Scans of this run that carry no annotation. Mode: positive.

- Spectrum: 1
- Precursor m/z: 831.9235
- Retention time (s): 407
| Peak | ProductMz | rel_int |
| :-: | :-: | :-: |
| 1 | 146.9814 | 5 |
| 2 | 184.0727 | 29 |
| 3 | 185.0758 | 3 |
| 4 | 341.3012 | 3 |
| 5 | 627.5337 | 9 |
| 6 | 648.5643 | 18 |
| 7 | 649.5190 | 84 |
| 8 | 772.5720 | 18 |
| 9 | 773.5074 | 100 |
| 10 | 786.5864 | 3 |
| 11 | 810.6064 | 48 |
| 12 | 811.6030 | 39 |
| 13 | 812.6094 | 11 |
| 14 | 829.9280 | 4 |

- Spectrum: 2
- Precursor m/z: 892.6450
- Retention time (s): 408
| Peak | ProductMz | rel_int |
| :-: | :-: | :-: |
| 1 | 184.0722 | 9 |
| 2 | 526.3240 | 3 |
| 3 | 810.5645 | 4 |
| 4 | 810.6078 | 3 |
| 5 | 832.5751 | 2 |
| 6 | 834.6005 | 100 |
| 7 | 874.6627 | 5 |
| 8 | 892.6450 | 4 |

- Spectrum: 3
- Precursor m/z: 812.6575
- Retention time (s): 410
| Peak | ProductMz | rel_int |
| :-: | :-: | :-: |
| 1 | 124.9996 | 6 |
| 2 | 184.0729 | 100 |
| 3 | 185.0758 | 52 |
| 4 | 186.0777 | 26 |
| 5 | 810.0123 | 13 |

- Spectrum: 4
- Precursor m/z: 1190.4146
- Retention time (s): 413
| Peak | ProductMz | rel_int |
| :-: | :-: | :-: |
| 1 | 184.0715 | 5 |
| 2 | 625.5172 | 2 |
| 3 | 749.5117 | 7 |
| 4 | 786.5955 | 84 |
| 5 | 787.6028 | 9 |
| 6 | 808.5828 | 100 |
| 7 | 809.5864 | 12 |

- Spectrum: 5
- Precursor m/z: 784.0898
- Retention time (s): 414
| Peak | ProductMz | rel_int |
| :-: | :-: | :-: |
| 1 | 125.0000 | 2 |
| 2 | 184.0728 | 100 |
| 3 | 185.0746 | 7 |

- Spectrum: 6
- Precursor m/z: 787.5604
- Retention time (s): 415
| Peak | ProductMz | rel_int |
| :-: | :-: | :-: |
| 1 | 86.0975 | 4 |
| 2 | 124.9999 | 9 |
| 3 | 184.0724 | 100 |
| 4 | 184.9617 | 6 |
| 5 | 185.0750 | 41 |
| 6 | 524.3699 | 4 |
| 7 | 525.3744 | 5 |
| 8 | 604.5380 | 3 |
| 9 | 785.0947 | 22 |

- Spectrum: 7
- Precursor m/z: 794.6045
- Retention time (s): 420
| Peak | ProductMz | rel_int |
| :-: | :-: | :-: |
| 1 | 184.0741 | 17 |
| 2 | 653.5521 | 60 |
| 3 | 794.5969 | 100 |

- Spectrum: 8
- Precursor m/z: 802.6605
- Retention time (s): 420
| Peak | ProductMz | rel_int |
| :-: | :-: | :-: |
| 1 | 184.0729 | 32 |
| 2 | 185.0762 | 3 |
| 3 | 603.5328 | 3 |
| 4 | 742.5725 | 3 |
| 5 | 744.5886 | 100 |
| 6 | 796.6013 | 2 |

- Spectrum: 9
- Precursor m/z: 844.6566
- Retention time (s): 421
| Peak | ProductMz | rel_int |
| :-: | :-: | :-: |
| 1 | 184.0733 | 14 |
| 2 | 786.6019 | 100 |

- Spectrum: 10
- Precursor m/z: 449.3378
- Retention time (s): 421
| Peak | ProductMz | rel_int |
| :-: | :-: | :-: |
| 1 | 59.0631 | 54 |
| 2 | 161.1311 | 2 |
| 3 | 449.3434 | 100 |

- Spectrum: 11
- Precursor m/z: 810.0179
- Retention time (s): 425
| Peak | ProductMz | rel_int |
| :-: | :-: | :-: |
| 1 | 184.0727 | 100 |
| 2 | 626.5208 | 2 |

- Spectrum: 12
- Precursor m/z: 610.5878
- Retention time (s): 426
| Peak | ProductMz | rel_int |
| :-: | :-: | :-: |
| 1 | 59.0631 | 18 |
| 2 | 264.2693 | 2 |
| 3 | 311.2601 | 2 |
| 4 | 312.2615 | 3 |
| 5 | 313.2636 | 2 |
| 6 | 313.2779 | 1 |
| 7 | 337.2719 | 1 |
| 8 | 338.2781 | 3 |
| 9 | 339.2831 | 3 |
| 10 | 516.5057 | 1 |
| 11 | 534.5245 | 4 |
| 12 | 575.4958 | 11 |
| 13 | 593.5062 | 3 |
| 14 | 610.5894 | 100 |

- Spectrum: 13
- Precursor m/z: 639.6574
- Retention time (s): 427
| Peak | ProductMz | rel_int |
| :-: | :-: | :-: |
| 1 | 88.1125 | 100 |
| 2 | 264.2646 | 17 |
| 3 | 282.2698 | 5 |
| 4 | 283.2607 | 7 |
| 5 | 311.2877 | 19 |
| 6 | 312.3022 | 12 |
| 7 | 510.2802 | 6 |
| 8 | 534.5249 | 77 |
| 9 | 552.5263 | 23 |
| 10 | 552.5867 | 8 |
| 11 | 622.3049 | 16 |
| 12 | 622.3348 | 14 |
| 13 | 622.3815 | 5 |
| 14 | 622.4174 | 12 |

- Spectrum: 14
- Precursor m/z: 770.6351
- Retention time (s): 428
| Peak | ProductMz | rel_int |
| :-: | :-: | :-: |
| 1 | 184.0735 | 37 |
| 2 | 629.5507 | 100 |

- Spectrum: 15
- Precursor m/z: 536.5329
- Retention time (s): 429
| Peak | ProductMz | rel_int |
| :-: | :-: | :-: |
| 1 | 252.2713 | 1 |
| 2 | 253.2739 | 2 |
| 3 | 254.2819 | 1 |
| 4 | 264.2700 | 12 |
| 5 | 265.2707 | 20 |
| 6 | 266.2760 | 11 |
| 7 | 281.0529 | 1 |
| 8 | 282.2811 | 2 |
| 9 | 283.2801 | 2 |
| 10 | 284.2843 | 2 |
| 11 | 506.5159 | 2 |
| 12 | 518.5213 | 6 |
| 13 | 534.8274 | 1 |
| 14 | 536.5319 | 100 |

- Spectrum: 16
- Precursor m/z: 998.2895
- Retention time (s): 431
| Peak | ProductMz | rel_int |
| :-: | :-: | :-: |
| 1 | 223.0639 | 1 |
| 2 | 266.9993 | 2 |
| 3 | 281.0529 | 7 |
| 4 | 297.0813 | 2 |
| 5 | 341.0175 | 6 |
| 6 | 355.0699 | 19 |
| 7 | 371.1017 | 24 |
| 8 | 415.0401 | 2 |
| 9 | 429.0892 | 17 |
| 10 | 445.1203 | 16 |
| 11 | 503.1067 | 9 |
| 12 | 519.1382 | 3 |
| 13 | 963.2499 | 15 |
| 14 | 998.2883 | 100 |

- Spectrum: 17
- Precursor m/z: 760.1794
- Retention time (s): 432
| Peak | ProductMz | rel_int |
| :-: | :-: | :-: |
| 1 | 124.9998 | 4 |
| 2 | 184.0730 | 100 |
| 3 | 185.0760 | 13 |
| 4 | 742.6285 | 4 |
| 5 | 758.2155 | 2 |

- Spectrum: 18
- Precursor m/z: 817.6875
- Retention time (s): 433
| Peak | ProductMz | rel_int |
| :-: | :-: | :-: |
| 1 | 184.0724 | 23 |
| 2 | 185.0736 | 1 |
| 3 | 465.3448 | 4 |
| 4 | 676.5364 | 1 |
| 5 | 758.5038 | 1 |
| 6 | 758.6047 | 1 |
| 7 | 759.6336 | 27 |
| 8 | 799.6612 | 2 |
| 9 | 799.6982 | 1 |
| 10 | 817.6769 | 100 |

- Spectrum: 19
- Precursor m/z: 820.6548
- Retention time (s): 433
| Peak | ProductMz | rel_int |
| :-: | :-: | :-: |
| 1 | 184.0729 | 42 |
| 2 | 679.5664 | 3 |
| 3 | 761.5361 | 4 |
| 4 | 762.6013 | 100 |
| 5 | 807.6335 | 2 |

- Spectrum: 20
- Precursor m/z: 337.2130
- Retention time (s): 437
| Peak | ProductMz | rel_int |
| :-: | :-: | :-: |
| 1 | 59.0629 | 100 |
| 2 | 279.0884 | 5 |
| 3 | 337.2144 | 52 |

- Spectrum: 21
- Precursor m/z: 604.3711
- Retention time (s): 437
| Peak | ProductMz | rel_int |
| :-: | :-: | :-: |
| 1 | 197.1312 | 7 |
| 2 | 215.1477 | 19 |
| 3 | 223.0506 | 37 |
| 4 | 243.1723 | 6 |
| 5 | 243.1797 | 4 |
| 6 | 271.2050 | 35 |
| 7 | 279.1140 | 100 |
| 8 | 297.1260 | 17 |
| 9 | 335.1759 | 74 |
| 10 | 343.0984 | 7 |
| 11 | 417.1619 | 10 |
| 12 | 437.1375 | 13 |
| 13 | 493.1884 | 48 |
| 14 | 549.2449 | 21 |

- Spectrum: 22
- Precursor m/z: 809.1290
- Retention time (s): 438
| Peak | ProductMz | rel_int |
| :-: | :-: | :-: |
| 1 | 184.0739 | 100 |
| 2 | 624.5688 | 21 |
| 3 | 625.5672 | 68 |
| 4 | 626.5779 | 27 |
| 5 | 627.5347 | 10 |
| 6 | 748.5322 | 14 |
| 7 | 748.5688 | 19 |
| 8 | 749.5319 | 9 |
| 9 | 749.5696 | 60 |
| 10 | 750.5672 | 64 |
| 11 | 751.5263 | 28 |
| 12 | 784.5643 | 11 |
| 13 | 784.6439 | 10 |
| 14 | 806.5932 | 9 |

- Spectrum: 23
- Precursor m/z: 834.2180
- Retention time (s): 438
| Peak | ProductMz | rel_int |
| :-: | :-: | :-: |
| 1 | 184.0734 | 12 |
| 2 | 223.0646 | 3 |
| 3 | 266.9987 | 3 |
| 4 | 281.0539 | 6 |
| 5 | 341.0171 | 5 |
| 6 | 355.0689 | 26 |
| 7 | 371.1031 | 28 |
| 8 | 429.0915 | 9 |
| 9 | 445.1203 | 12 |
| 10 | 650.5840 | 15 |
| 11 | 651.5904 | 23 |
| 12 | 774.5814 | 17 |
| 13 | 775.5798 | 44 |
| 14 | 834.2191 | 100 |

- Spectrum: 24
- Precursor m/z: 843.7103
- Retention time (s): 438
| Peak | ProductMz | rel_int |
| :-: | :-: | :-: |
| 1 | 184.0735 | 15 |
| 2 | 785.6524 | 100 |
| 3 | 787.6065 | 5 |

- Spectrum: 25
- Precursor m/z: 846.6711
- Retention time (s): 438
| Peak | ProductMz | rel_int |
| :-: | :-: | :-: |
| 1 | 184.0731 | 13 |
| 2 | 788.6168 | 100 |

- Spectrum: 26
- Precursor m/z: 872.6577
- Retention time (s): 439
| Peak | ProductMz | rel_int |
| :-: | :-: | :-: |
| 1 | 184.0730 | 12 |
| 2 | 219.1752 | 1 |
| 3 | 417.3718 | 1 |
| 4 | 439.2691 | 2 |
| 5 | 785.6472 | 2 |
| 6 | 785.6758 | 1 |
| 7 | 788.6277 | 1 |
| 8 | 789.6263 | 3 |
| 9 | 813.6331 | 1 |
| 10 | 814.6346 | 34 |
| 11 | 855.5956 | 1 |
| 12 | 872.6552 | 100 |

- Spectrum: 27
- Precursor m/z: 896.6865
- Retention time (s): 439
| Peak | ProductMz | rel_int |
| :-: | :-: | :-: |
| 1 | 184.0729 | 12 |
| 2 | 811.6800 | 3 |
| 3 | 838.6339 | 100 |

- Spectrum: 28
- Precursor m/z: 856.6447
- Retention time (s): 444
| Peak | ProductMz | rel_int |
| :-: | :-: | :-: |
| 1 | 184.0726 | 12 |
| 2 | 796.6420 | 4 |
| 3 | 798.6347 | 50 |
| 4 | 856.6440 | 100 |

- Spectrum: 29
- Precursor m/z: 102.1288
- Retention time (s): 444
| Peak | ProductMz | rel_int |
| :-: | :-: | :-: |
| 1 | 60.0471 | 100 |
| 2 | 60.0835 | 22 |
| 3 | 84.0827 | 3 |
| 4 | 102.1282 | 90 |

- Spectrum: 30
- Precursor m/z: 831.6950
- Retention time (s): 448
| Peak | ProductMz | rel_int |
| :-: | :-: | :-: |
| 1 | 184.0725 | 24 |
| 2 | 185.0753 | 1 |
| 3 | 773.6520 | 33 |
| 4 | 813.6691 | 1 |
| 5 | 831.6902 | 100 |

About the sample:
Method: reversed-phase LC-MS QTOF positive mode
Run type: pooled QC
Data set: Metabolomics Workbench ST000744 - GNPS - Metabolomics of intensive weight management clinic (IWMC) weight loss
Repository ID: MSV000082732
